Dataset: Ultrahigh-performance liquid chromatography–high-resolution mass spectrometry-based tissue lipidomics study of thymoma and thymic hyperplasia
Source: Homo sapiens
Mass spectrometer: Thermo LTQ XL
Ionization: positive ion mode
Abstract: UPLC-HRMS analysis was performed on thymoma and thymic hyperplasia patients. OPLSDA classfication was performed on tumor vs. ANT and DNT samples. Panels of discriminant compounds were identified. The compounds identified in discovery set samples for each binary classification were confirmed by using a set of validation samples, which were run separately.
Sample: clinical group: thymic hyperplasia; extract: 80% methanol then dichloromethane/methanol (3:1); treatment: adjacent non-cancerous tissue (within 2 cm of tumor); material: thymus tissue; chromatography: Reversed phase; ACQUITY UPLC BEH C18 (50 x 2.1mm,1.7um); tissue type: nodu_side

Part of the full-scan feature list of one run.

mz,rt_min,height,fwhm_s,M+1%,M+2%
758.604,9.79,7.0e3,17,51,-
768.469,9.79,4.7e3,11,-,-
788.555,9.79,4.4e3,9,-,-
228.149,9.79,3.8e3,64,-,-
577.491,9.80,7.7e3,6,-,-
684.554,9.80,7.4e3,15,58,-
769.593,9.80,4.0e3,8,-,-
796.617,9.82,1.6e4,17,54,16
635.617,9.82,5.3e3,19,-,-
627.503,9.82,4.6e3,11,-,-
784.582,9.84,1.4e4,14,57,-
712.586,9.84,1.3e4,14,64,-
882.603,9.84,8.7e3,16,-,-
688.585,9.85,9.7e3,28,46,-
682.361,9.85,4.2e3,91,-,-
777.617,9.87,1.5e4,17,23,-
822.633,9.91,5.2e3,20,52,-
776.615,9.93,3.4e4,16,-,-
384.934,9.93,6.7e3,26,-,-
115.122,9.94,6.3e4,19,-,-
132.101,9.94,6.3e4,310,5,-
156.149,9.94,5.2e3,8,-,-
640.621,9.96,5.6e3,12,39,-
650.570,9.98,5.5e3,21,42,-
826.628,9.98,4.5e3,12,72,-
603.519,10.09,3.8e3,11,-,-
718.571,10.10,1.3e4,21,50,-
752.556,10.10,6.0e3,16,-,-
687.222,10.10,5.9e3,6,-,-
836.614,10.12,4.4e4,15,37,-
685.185,10.12,1.8e4,11,69,-
196.813,10.12,1.1e4,5,-,-
552.533,10.12,7.3e3,15,-,-
685.126,10.12,3.7e3,13,-,-
523.598,10.12,3.7e3,18,-,-
770.568,10.14,2.6e4,14,44,-
744.608,10.14,6.3e3,16,-,-
790.603,10.14,6.2e3,16,-,-
685.249,10.14,5.9e3,14,70,-
171.053,10.14,5.3e3,15,-,-
717.225,10.14,4.0e3,7,-,-
745.582,10.15,1.5e4,19,26,-
740.264,10.15,1.3e4,15,50,32
744.504,10.15,9.6e3,11,46,-
685.161,10.15,8.8e3,6,-,-
685.170,10.15,8.3e3,7,-,-
882.501,10.15,6.4e3,21,38,-
812.560,10.15,5.4e3,5,-,-
690.189,10.15,4.9e3,18,-,-
198.688,10.15,4.9e3,48,-,-
744.480,10.15,4.7e3,12,-,-
171.303,10.15,4.1e3,15,-,-
834.594,10.15,3.8e3,19,-,-
716.228,10.17,1.0e4,14,33,-
839.632,10.17,7.7e3,23,-,-
522.595,10.17,6.6e3,24,-,-
604.505,10.17,5.7e3,18,-,-
684.233,10.19,2.2e4,10,59,56
684.180,10.19,1.8e4,11,-,-
690.200,10.19,7.0e3,16,-,-
186.141,10.19,4.7e3,16,-,-
604.518,10.19,4.4e3,16,-,-
685.177,10.20,1.4e4,11,69,32
686.167,10.20,7.2e3,13,64,-
684.117,10.20,6.1e3,7,51,-
684.296,10.20,5.1e3,7,-,-
198.693,10.20,4.9e3,9,-,-
684.287,10.20,4.7e3,13,65,56
949.497,10.20,4.0e3,22,-,-
685.296,10.20,3.9e3,6,-,-
766.533,10.22,1.5e4,20,66,-
685.228,10.22,1.4e4,16,-,-
816.571,10.22,1.2e4,58,58,-
650.534,10.22,1.1e4,15,45,-
832.524,10.22,6.1e3,13,-,-
861.522,10.22,5.7e3,19,-,-
790.589,10.22,5.7e3,25,-,-
603.489,10.22,3.8e3,18,-,-
745.618,10.24,4.7e4,18,51,10
744.578,10.24,2.5e4,19,50,-
684.168,10.24,1.7e4,14,-,-
744.515,10.24,1.4e4,14,-,-
603.496,10.24,8.8e3,9,-,-
273.493,10.24,7.9e3,19,-,-
688.214,10.24,7.8e3,8,-,-
812.574,10.24,6.8e3,14,62,-
684.278,10.24,5.9e3,12,-,-
429.173,10.24,5.0e3,19,-,-
338.341,10.24,4.4e3,3,-,-
684.127,10.24,4.4e3,13,-,-
678.566,10.25,2.2e4,19,50,-
948.493,10.25,7.9e3,21,-,-
877.546,10.25,7.5e3,36,-,-
744.491,10.25,7.3e3,14,-,-
198.686,10.25,7.1e3,8,-,-
744.619,10.25,6.3e3,19,-,-
744.633,10.25,5.9e3,10,-,-
794.739,10.25,5.1e3,32,-,-
132.138,10.25,4.3e3,40,-,-
685.268,10.25,4.2e3,11,-,-
785.650,10.25,3.9e3,16,-,-
860.519,10.27,1.1e4,21,-,-
603.509,10.27,9.0e3,24,-,-
605.520,10.27,4.9e3,22,-,-
812.660,10.27,4.5e3,13,-,-
685.186,10.29,1.2e4,11,-,-
770.603,10.29,6.1e3,18,-,-
716.239,10.29,4.6e3,7,-,-
797.649,10.30,9.1e3,14,-,-
801.616,10.30,7.9e3,23,-,-
790.610,10.30,6.7e3,19,-,-
878.549,10.30,5.7e3,30,-,-
198.691,10.30,4.6e3,27,-,-
905.577,10.30,3.7e3,28,-,-
835.613,10.34,1.2e4,32,-,-
196.812,10.34,9.1e3,9,-,-
794.752,10.34,4.0e3,21,-,-
793.566,10.36,8.9e3,29,-,-
745.531,10.36,4.7e3,4,-,-
790.537,10.39,7.7e3,25,-,-
824.613,10.39,7.4e3,17,51,-
605.506,10.39,3.9e3,18,-,-
685.176,10.39,3.7e3,8,-,-
812.537,10.41,6.6e3,33,-,-
676.549,10.43,1.4e4,22,41,-
802.629,10.43,1.2e4,16,46,24
771.635,10.43,7.4e3,21,34,-
790.525,10.43,4.1e3,22,-,-
723.597,10.43,4.0e3,21,-,-
704.581,10.48,4.1e4,18,38,10
813.541,10.48,4.1e3,43,-,-
722.595,10.51,2.7e4,17,-,-
586.538,10.51,1.5e4,13,30,-
550.626,10.51,6.1e3,38,-,-
829.676,10.51,5.3e3,17,-,-
672.575,10.51,4.2e3,13,-,-
218.138,10.51,3.7e3,9,-,-
558.507,10.53,4.4e3,11,30,-
205.085,10.53,4.2e3,17,-,-
778.571,10.57,5.2e3,18,-,-
662.570,10.59,3.7e4,13,35,8
406.792,10.60,4.2e3,16,-,-
634.539,10.62,1.7e4,15,39,-
754.572,10.62,1.7e4,15,46,-
118.086,10.64,6.9e4,15,-,-
734.568,10.64,6.7e4,15,34,8
698.590,10.66,9.0e3,18,-,-
196.809,10.66,6.8e3,11,-,-
572.254,10.66,3.7e3,12,-,-
480.307,10.68,1.9e4,16,20,-
502.291,10.68,1.8e4,15,25,-
660.555,10.69,5.0e4,14,33,-
822.634,10.69,1.1e4,21,44,17
584.524,10.71,6.8e4,13,23,4
810.598,10.71,1.5e4,16,52,-
679.567,10.71,4.7e3,13,-,-
781.592,10.71,4.4e3,13,-,-
589.478,10.71,3.8e3,15,45,-
780.587,10.71,3.8e3,16,-,-
699.594,10.73,4.3e3,14,-,-
714.601,10.77,2.7e4,16,42,-
592.564,10.77,5.1e3,15,-,-
794.567,10.79,4.3e4,14,-,-
686.570,10.79,1.9e4,15,43,-
172.133,10.80,5.7e3,23,-,-
524.538,10.80,4.8e3,16,36,-
795.570,10.84,1.8e4,16,-,-
196.809,10.84,6.3e3,23,-,-
115.122,10.86,6.4e4,41,-,-
770.539,10.88,3.7e3,16,-,-
210.196,10.88,3.7e3,25,-,-
113.070,10.91,3.8e3,74,-,-
702.564,10.93,4.0e4,13,40,6
544.455,10.93,7.1e3,95,-,-
752.558,10.95,6.3e4,14,33,6
800.614,10.95,2.7e4,20,42,11
778.572,10.97,5.9e3,13,43,-
145.169,10.99,6.3e4,80,-,-
702.542,10.99,3.5e4,16,30,7
111.091,11.01,5.5e4,78,-,-
840.635,11.01,1.2e4,18,-,-
103.122,11.01,6.6e3,49,-,-
595.611,11.01,6.6e3,16,39,-
156.149,11.01,5.4e3,48,-,-
325.219,11.01,3.8e3,44,-,-
550.554,11.04,1.8e4,13,32,-
114.091,11.04,1.1e4,80,-,-
167.012,11.04,8.0e3,86,-,-
182.165,11.04,6.3e3,75,-,-
115.122,11.06,7.0e4,20,-,-
839.634,11.06,6.5e4,16,-,-
324.216,11.06,2.5e4,80,-,-
622.611,11.06,1.2e4,17,40,-
733.554,11.06,9.1e3,19,-,-
150.112,11.06,6.9e3,21,-,-
798.634,11.06,6.6e3,19,40,-
111.091,11.08,5.7e4,10,-,-
274.274,11.08,3.0e4,128,-,-
100.111,11.08,1.9e4,87,-,-
184.180,11.08,1.3e4,89,-,-
